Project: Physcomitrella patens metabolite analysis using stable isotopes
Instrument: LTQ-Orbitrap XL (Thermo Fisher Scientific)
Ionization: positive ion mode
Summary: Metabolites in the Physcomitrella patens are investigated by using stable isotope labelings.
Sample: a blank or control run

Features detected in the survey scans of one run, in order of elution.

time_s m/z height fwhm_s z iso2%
197 578.224 3.8e3 23 - -
197 578.074 3.7e3 35 - -
200 372.066 5.6e3 512 - -
200 469.080 4.9e3 357 - -
200 154.116 4.4e3 23 - -
200 425.245 4.1e3 167 - -
200 289.237 3.6e3 151 - -
200 326.254 3.5e3 23 - -
202 232.971 5.4e3 68 - -
202 279.126 4.7e3 428 - -
202 282.963 3.6e3 102 - -
205 712.206 4.0e3 154 - -
205 157.086 3.5e3 33 - -
205 298.238 3.2e3 48 - -
208 490.232 3.4e3 95 - -
208 293.196 3.3e3 66 - -
208 199.169 3.3e3 74 - -
213 182.988 7.4e3 56 - -
213 228.986 5.0e3 100 - -
218 803.444 1.8e4 218 - -
218 687.184 5.3e3 254 - -
218 496.099 4.3e3 223 - -
218 361.026 3.9e3 260 - -
220 386.034 1.1e4 322 - -
220 171.993 5.3e3 43 - -
220 268.212 3.6e3 41 - -
223 284.942 5.1e3 158 - -
223 355.074 5.1e3 667 - -
223 232.969 3.6e3 41 - -
225 217.957 1.6e4 96 - -
225 195.083 7.2e3 33 - -
225 374.063 5.8e3 505 - -
231 310.223 3.3e3 54 - -
233 777.418 1.6e4 242 - -
233 443.215 6.4e3 334 - -
233 555.176 3.9e3 84 - -
233 271.227 3.2e3 64 - -
236 278.233 4.9e3 376 - -
236 263.978 3.6e3 108 - -
236 211.133 3.3e3 18 - -
238 428.236 3.5e3 69 - -
238 255.243 3.5e3 111 - -
238 175.036 3.2e3 64 - -
238 371.223 3.2e3 33 - -
241 640.349 1.0e4 221 - -
241 232.976 1.0e4 31 - -
241 195.084 9.7e3 13 - -
241 804.445 6.0e3 216 - -
241 182.989 5.6e3 26 - -
241 578.214 3.9e3 31 - -
241 225.988 3.5e3 49 - -
241 578.172 3.4e3 15 - -
241 133.927 3.3e3 79 - -
241 606.149 3.2e3 91 - -
241 306.300 3.2e3 20 - -
243 750.399 9.9e3 213 - -
243 613.330 5.3e3 277 - -
243 668.372 4.0e3 123 - -
243 364.325 3.3e3 87 - -
246 195.095 4.1e3 56 - -
246 169.122 3.6e3 43 - -
248 685.187 6.0e3 216 - -
248 363.023 4.0e3 219 - -
251 202.012 4.6e3 38 - -
251 471.077 4.3e3 249 - -
251 578.136 4.1e3 26 - -
251 131.162 3.4e3 36 - -
254 532.295 1.7e4 416 1 -
254 332.905 4.5e3 362 - -
254 723.380 4.3e3 170 - -
256 695.391 6.9e3 167 - -
256 662.162 3.9e3 54 - -
256 578.249 3.4e3 26 - -
261 354.319 4.4e3 120 - -
261 184.933 3.2e3 38 - -
261 181.122 3.2e3 36 - -
264 274.007 9.3e3 266 - -
264 224.149 5.0e3 705 - -
266 604.152 5.0e3 213 - -
266 786.254 4.9e3 54 - -
266 478.258 4.4e3 171 - -
266 258.206 4.2e3 348 - -
266 298.238 3.5e3 90 - -
266 393.291 3.3e3 49 - -
269 204.985 1.4e4 353 - -
269 334.007 3.8e3 128 - -
269 578.288 3.8e3 28 - -
269 213.983 3.4e3 41 - -
271 219.031 5.0e3 458 - -
271 578.196 3.4e3 38 - -
271 205.030 3.4e3 175 - -
271 304.183 3.2e3 64 - -
274 232.022 1.2e4 269 - -
274 254.009 4.4e3 191 - -
274 260.222 3.3e3 72 - -
279 217.957 1.7e4 198 - -
279 198.148 6.3e3 23 - -
279 348.347 4.6e3 392 - -
279 199.133 4.0e3 77 - -
282 151.035 1.5e4 13 - -
282 142.976 1.4e4 13 - -
282 271.917 1.3e4 13 - -
282 143.997 1.1e4 8 - -
282 190.995 8.7e3 254 - -
282 234.985 6.5e3 193 - -
282 185.023 4.8e3 10 - -
282 209.006 3.9e3 223 - -
282 217.999 3.6e3 38 - -
282 202.012 3.6e3 28 - -
282 204.123 3.3e3 23 - -
287 141.952 3.8e3 33 - -
287 578.271 3.7e3 46 - -
287 130.966 3.3e3 64 - -
289 393.220 3.4e3 75 - -
292 107.070 1.3e4 13 - -
292 152.128 1.1e4 20 - -
292 189.962 4.5e3 283 - -
292 232.969 3.6e3 46 - -
292 378.911 3.6e3 138 - -
292 206.022 3.6e3 84 - -
292 456.919 3.5e3 85 - -
295 242.175 3.6e3 284 - -
297 195.095 5.4e3 41 - -
297 578.115 4.7e3 18 - -
297 232.991 3.9e3 116 - -
297 354.874 3.8e3 110 - -
300 446.055 3.8e3 249 - -
300 195.099 3.4e3 38 - -
300 578.070 3.4e3 21 - -
302 383.908 3.6e3 26 - -
302 198.143 3.3e3 23 - -
305 276.217 3.5e3 64 - -
307 236.975 4.4e3 315 - -
307 310.223 3.8e3 98 - -
312 141.952 3.4e3 26 - -
312 314.305 3.3e3 72 - -
315 357.071 5.2e3 133 - -
315 268.212 4.4e3 90 - -
315 199.133 3.6e3 28 - -
318 259.941 1.4e4 8 - -
318 195.092 7.3e3 39 - -
320 232.984 1.4e4 52 - -
320 176.922 3.3e3 26 - -
323 198.146 5.3e3 36 - -
323 194.139 3.7e3 126 - -
325 175.036 4.8e3 497 - -
325 342.300 3.3e3 41 - -
328 232.976 9.1e3 116 - -
328 587.337 5.7e3 98 - -
328 206.022 4.6e3 113 - -
328 205.143 4.5e3 1257 - -
328 131.162 4.3e3 298 - -
328 154.122 4.3e3 23 - -
328 286.238 4.2e3 304 - -
328 235.176 3.5e3 23 - -
330 195.084 1.1e4 31 - -
330 154.116 4.8e3 103 - -
330 804.445 4.5e3 101 - -
330 195.079 3.6e3 92 - -
330 232.969 3.4e3 21 - -
330 171.146 3.2e3 28 - -
333 178.028 1.8e4 283 - -
333 195.091 1.1e4 90 - -
333 189.958 4.2e3 147 - -
333 262.178 3.3e3 23 - -
336 196.097 3.6e3 141 - -
338 176.959 5.8e3 137 - -
338 195.095 5.1e3 70 - -
338 445.120 3.4e3 49 - -
341 685.187 4.6e3 101 - -
341 159.964 3.3e3 85 - -
343 182.989 3.9e3 18 - -
346 195.084 8.2e3 18 - -
346 224.948 6.6e3 162 - -
346 560.318 5.0e3 98 - -
346 658.168 4.8e3 296 - -
346 334.007 4.5e3 36 - -
346 578.421 4.2e3 13 - -
346 478.257 3.8e3 90 - -
349 222.951 1.6e4 317 - -
349 277.009 5.4e3 206 - -
349 336.004 5.3e3 216 - -
349 248.186 3.9e3 15 - -
349 131.070 3.2e3 44 - -
351 777.418 1.2e4 106 - -
351 444.058 9.5e3 51 - -
351 255.030 9.2e3 167 - -
351 721.383 4.1e3 41 - -
351 149.940 3.3e3 77 - -
351 228.986 3.2e3 49 - -
354 667.368 1.9e4 106 - -
356 163.940 1.1e4 229 - -
356 216.159 5.6e3 440 - -
356 289.237 4.2e3 218 - -
356 199.169 3.9e3 192 - -
356 876.272 3.7e3 26 - -
356 310.053 3.4e3 36 - -
356 218.139 3.4e3 54 - -
359 134.987 9.3e3 188 - -
359 196.097 4.0e3 83 - -
359 151.112 3.3e3 156 - -
361 251.050 8.0e3 190 - -
361 269.061 4.2e3 134 - -
361 124.097 3.4e3 49 - -
361 395.981 3.2e3 70 - -
364 252.048 4.5e3 183 - -
364 255.243 3.7e3 285 - -
367 252.011 1.0e4 231 - -
367 195.083 7.3e3 65 - -
367 383.908 4.2e3 103 - -
367 354.319 3.9e3 103 - -
367 133.927 3.7e3 152 - -
367 260.222 3.5e3 111 - -
369 145.122 4.2e3 241 - -
369 196.129 3.5e3 31 - -
369 127.039 3.2e3 124 - -
372 181.011 1.2e4 180 - -
372 146.938 6.4e3 172 - -
377 207.969 4.2e3 172 - -
377 695.391 3.8e3 106 - -
382 245.045 1.7e4 175 - -
382 228.034 5.6e3 190 - -
382 604.152 4.4e3 96 - -
382 232.191 4.3e3 334 - -
382 324.069 3.2e3 116 - -
385 186.981 5.3e3 355 - -
385 288.181 4.3e3 193 - -
385 205.107 4.0e3 175 - -
385 194.139 3.7e3 154 - -
387 334.007 3.8e3 47 - -
390 210.964 3.3e3 83 - -
392 135.945 1.1e4 241 - -
392 266.196 3.5e3 82 - -
392 163.000 3.3e3 39 - -
395 255.988 9.2e3 119 - -
395 280.004 7.9e3 155 - -
395 232.970 3.9e3 49 - -
395 578.583 3.4e3 23 - -
398 306.939 3.5e3 98 - -
400 578.464 4.7e3 34 - -
400 336.039 4.7e3 278 - -
400 321.012 3.6e3 103 - -
400 149.940 3.5e3 41 - -
403 219.949 1.6e4 231 - -
403 293.038 4.6e3 236 - -
403 578.387 4.0e3 26 - -
403 438.349 3.7e3 102 - -
405 196.038 6.4e3 224 - -
405 378.911 3.7e3 96 - -
408 176.930 4.2e3 93 - -
411 248.186 4.1e3 29 - -
413 232.984 1.0e4 26 - -
416 195.084 1.2e4 21 - -
416 229.032 4.0e3 152 - -
418 237.019 1.4e4 185 - -
418 194.941 9.0e3 211 - -
418 251.054 4.5e3 234 - -
418 175.090 3.3e3 66 - -
421 136.953 7.7e3 93 - -
423 337.884 6.8e3 288 - -
423 197.092 3.8e3 192 - -
423 230.946 3.7e3 23 - -
426 149.023 9.3e3 684 - -
426 282.999 7.2e3 218 - -
426 410.895 4.9e3 15 - -
426 318.228 3.9e3 43 - -
426 157.086 3.8e3 546 - -
426 185.154 3.6e3 92 - -
426 456.919 3.5e3 62 - -
426 340.010 3.4e3 41 - -
429 187.964 1.8e4 25 - -
429 318.907 1.6e4 20 - -
429 164.030 1.4e4 35 - -
429 173.978 1.2e4 20 - -
429 300.087 9.7e3 20 - -
429 218.983 9.4e3 17 - -
429 237.959 9.0e3 20 - -
429 178.964 8.0e3 22 - -
429 223.021 6.1e3 20 - -
429 197.117 5.7e3 632 - -
429 815.215 5.5e3 327 - -
429 193.989 5.4e3 17 - -
429 214.988 5.3e3 35 - -
429 111.020 5.1e3 61 - -
429 437.175 5.0e3 17 - -
429 169.977 4.9e3 20 - -
429 269.211 4.6e3 341 - -
429 188.628 4.1e3 576 - -
429 188.631 4.1e3 634 - -
429 131.070 3.9e3 74 - -
429 188.614 3.6e3 169 - -
429 188.630 3.5e3 702 - -
429 188.630 3.4e3 592 - -
429 188.629 3.3e3 665 - -
429 1321.985 3.2e3 27 - -
431 391.151 1.8e4 20 - -
431 190.988 1.4e4 22 - -
431 211.097 1.3e4 138 - -
431 142.966 1.0e4 20 - -
431 269.045 9.3e3 25 - -
431 181.988 8.5e3 45 - -
431 346.093 5.9e3 12 - -
431 155.029 5.4e3 27 - -
431 157.122 5.3e3 361 - -
431 163.061 5.1e3 17 - -
431 131.950 4.8e3 48 - -
431 217.162 4.5e3 999 - -
431 199.133 4.5e3 524 - -
431 419.182 4.5e3 27 - -
431 209.982 4.3e3 10 - -
431 221.984 4.0e3 43 - -
431 251.035 3.8e3 22 - -
431 196.003 3.7e3 15 - -
431 212.008 3.4e3 15 - -
431 256.006 3.4e3 17 - -
431 188.618 3.4e3 589 - -
431 236.053 3.2e3 15 - -
433 187.126 1.0e4 1464 - -
433 168.983 8.1e3 35 - -
433 181.029 6.4e3 17 - -
433 126.972 6.4e3 27 - -
433 365.152 6.3e3 22 - -
433 198.144 5.5e3 48 - -
433 150.058 5.4e3 79 - -
433 230.175 5.2e3 598 - -
433 210.009 4.8e3 30 - -
433 211.133 4.5e3 85 - -
433 348.347 4.4e3 79 - -
433 268.212 4.3e3 105 - -
436 158.154 9.3e3 804 - -
436 205.003 8.9e3 22 - -
436 127.979 6.6e3 35 - -
436 171.992 5.7e3 17 - -
436 209.042 5.2e3 15 - -
436 274.080 4.1e3 12 - -
436 297.243 4.1e3 253 - -
436 326.031 4.0e3 22 - -
436 186.993 3.9e3 45 - -
436 288.217 3.4e3 120 - -
438 269.248 6.0e3 389 - -
438 189.967 5.9e3 43 - -
438 310.222 4.5e3 48 - -
438 203.975 4.3e3 38 - -
438 248.186 3.9e3 38 - -
438 206.118 3.4e3 100 - -
438 934.292 3.3e3 64 - -
441 255.232 1.5e4 587 - -
441 255.066 1.5e4 32 - -
441 164.985 8.6e3 27 - -
441 198.147 6.3e3 123 - -
441 329.005 6.0e3 154 - -
441 274.076 5.3e3 30 - -
441 286.274 4.9e3 300 - -
441 227.053 4.8e3 25 - -
441 364.325 4.6e3 355 - -
441 195.079 4.4e3 53 - -
441 286.238 4.2e3 164 - -
441 197.154 4.0e3 35 - -
441 275.073 4.0e3 15 - -
441 221.117 3.5e3 146 - -
441 326.254 3.5e3 43 - -
441 393.291 3.5e3 141 - -
441 232.170 3.5e3 269 - -
441 907.261 3.5e3 20 - -
441 188.642 3.4e3 272 - -
443 312.013 8.1e3 433 - -
443 316.285 4.4e3 638 - -
443 284.186 3.7e3 22 - -
443 260.222 3.6e3 110 - -
446 192.043 1.0e4 43 - -
446 300.290 9.7e3 581 - -
446 244.191 4.0e3 345 - -
446 167.107 3.4e3 20 - -
448 434.170 1.7e4 97 - -
448 210.054 6.5e3 40 - -
448 392.356 6.2e3 524 - -
448 525.092 5.7e3 23 - -
448 290.912 5.5e3 43 - -
448 184.003 5.1e3 74 - -
448 334.007 5.0e3 154 - -
448 234.170 4.3e3 107 - -
448 361.026 4.0e3 152 - -
448 183.043 4.0e3 25 - -
448 142.976 3.5e3 43 - -
448 264.176 3.5e3 116 - -
451 550.114 1.7e4 126 - -
451 360.151 1.4e4 46 - -
451 389.112 1.3e4 66 - -
451 223.040 1.2e4 45 - -
451 332.120 8.9e3 33 - -
451 190.975 8.8e3 30 - -
451 297.083 7.8e3 38 - -
451 315.093 6.0e3 23 - -
451 336.039 5.2e3 46 - -
451 163.956 5.0e3 35 - -
451 254.969 4.1e3 13 - -
451 260.060 3.9e3 25 - -
451 228.046 3.8e3 26 - -
451 578.348 3.6e3 46 - -
451 252.972 3.3e3 54 - -
